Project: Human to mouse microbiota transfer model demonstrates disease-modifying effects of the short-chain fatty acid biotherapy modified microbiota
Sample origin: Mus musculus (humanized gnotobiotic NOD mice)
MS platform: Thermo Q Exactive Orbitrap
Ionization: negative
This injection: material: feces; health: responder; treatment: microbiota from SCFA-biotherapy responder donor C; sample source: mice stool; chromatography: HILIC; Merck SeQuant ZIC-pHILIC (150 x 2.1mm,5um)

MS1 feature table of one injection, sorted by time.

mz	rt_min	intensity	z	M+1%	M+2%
267.0994	5.35	2.9e5	-	-	-
361.1612	5.35	2.4e5	-	-	-
303.0896	5.37	2.5e6	-	-	-
190.0541	5.37	9.9e5	-	-	-
267.0872	5.37	6.9e5	-	-	-
217.1079	5.37	6.2e5	-	-	-
279.0994	5.37	4.5e5	-	-	-
169.0981	5.37	3.8e5	-	-	-
620.4238	5.37	3.3e5	-	-	-
284.6474	5.37	3.3e5	-	-	-
392.1810	5.37	2.9e5	-	-	-
365.0864	5.37	2.9e5	-	-	-
305.0869	5.37	2.8e5	-	-	-
155.0712	5.37	2.4e5	-	-	-
123.9019	5.38	1.0e6	-	-	-
270.0977	5.38	7.9e5	-	-	-
315.1443	5.38	5.6e5	-	-	-
298.0692	5.38	4.7e5	-	-	-
183.0492	5.38	4.5e5	-	-	-
96.9696	5.38	4.3e5	-	-	-
164.0716	5.38	3.7e5	-	-	-
359.1243	5.38	3.6e5	-	-	-
405.1336	5.38	3.4e5	-	-	-
486.3295	5.38	2.9e5	-	-	-
225.1606	5.38	2.9e5	-	-	-
211.1339	5.38	2.7e5	-	-	-
183.0297	5.38	2.4e5	-	-	-
313.1082	5.40	1.4e6	1	32	-
289.1918	5.40	3.9e5	-	-	-
207.0664	5.40	3.7e5	-	-	-
206.0821	5.40	3.7e5	-	-	-
87.0086	5.40	3.2e5	-	-	-
288.1550	5.40	3.2e5	-	-	-
281.1023	5.40	2.9e5	-	-	-
320.0769	5.40	2.7e5	-	-	-
260.0927	5.40	2.6e5	-	-	-
333.1909	5.40	2.4e5	-	-	-
94.9804	5.41	1.8e6	-	-	-
360.1086	5.41	5.6e5	-	-	-
275.0773	5.41	3.7e5	-	-	-
130.0872	5.41	3.5e5	-	-	-
582.3398	5.41	2.8e5	-	-	-
258.0980	5.41	2.6e5	-	-	-
475.3703	5.43	6.8e5	-	-	-
281.0455	5.43	5.9e5	-	-	-
491.3661	5.43	4.2e5	-	-	-
410.2288	5.43	3.1e5	-	-	-
487.3070	5.43	2.2e5	-	-	-
368.1343	5.44	2.9e5	-	-	-
197.0820	5.44	2.9e5	-	-	-
303.0725	5.44	2.8e5	-	-	-
374.0881	5.44	2.6e5	-	-	-
361.1403	5.44	2.2e5	-	-	-
242.0902	5.46	9.7e5	-	-	-
501.3575	5.46	3.0e5	-	-	-
229.1083	5.46	2.7e5	-	-	-
116.9344	5.46	2.3e5	-	-	-
211.0974	5.49	3.1e5	-	-	-
433.3314	5.49	3.0e5	-	-	-
319.0822	5.49	2.6e5	-	-	-
168.0665	5.49	2.2e5	-	-	-
406.2679	5.49	2.2e5	-	-	-
125.8997	5.50	6.9e5	-	-	-
235.1703	5.50	3.4e5	-	-	-
361.0924	5.50	2.9e5	-	-	-
143.0712	5.50	2.7e5	-	-	-
451.3418	5.50	2.2e5	-	-	-
449.3268	5.50	2.2e5	-	-	-
227.1381	5.50	2.2e5	-	-	-
409.2223	5.53	3.3e5	-	-	-
383.2070	5.53	2.6e5	-	-	-
339.1072	5.55	3.6e5	-	-	-
301.1190	5.55	2.4e5	-	-	-
491.2623	5.55	2.3e5	-	-	-
637.3075	5.55	2.2e5	-	-	-
392.1350	5.56	2.4e5	-	-	-
331.1520	5.56	2.2e5	-	-	-
265.1196	5.56	2.2e5	-	-	-
166.0545	5.58	1.1e6	-	-	-
125.0355	5.58	3.0e5	-	-	-
301.0927	5.58	2.4e5	-	-	-
596.2391	5.60	2.7e5	-	-	-
249.0418	5.60	2.4e5	-	-	-
346.0933	5.60	2.4e5	-	-	-
335.1256	5.61	2.7e5	-	-	-
387.1773	5.61	2.4e5	-	-	-
298.1311	5.61	2.1e5	-	-	-
421.2588	5.63	2.7e5	-	-	-
299.0751	5.64	3.3e5	-	-	-
352.1037	5.64	2.9e5	-	-	-
284.2675	5.64	2.3e5	-	-	-
301.1640	5.66	2.6e5	-	-	-
235.1181	5.66	2.6e5	-	-	-
281.1020	5.66	2.4e5	-	-	-
243.1713	5.69	2.6e5	-	-	-
199.0975	5.69	2.2e5	-	-	-
281.1146	5.70	2.5e5	-	-	-
206.0460	5.72	2.2e5	-	-	-
361.0924	5.73	2.6e5	-	-	-
159.1025	5.76	2.2e5	-	-	-
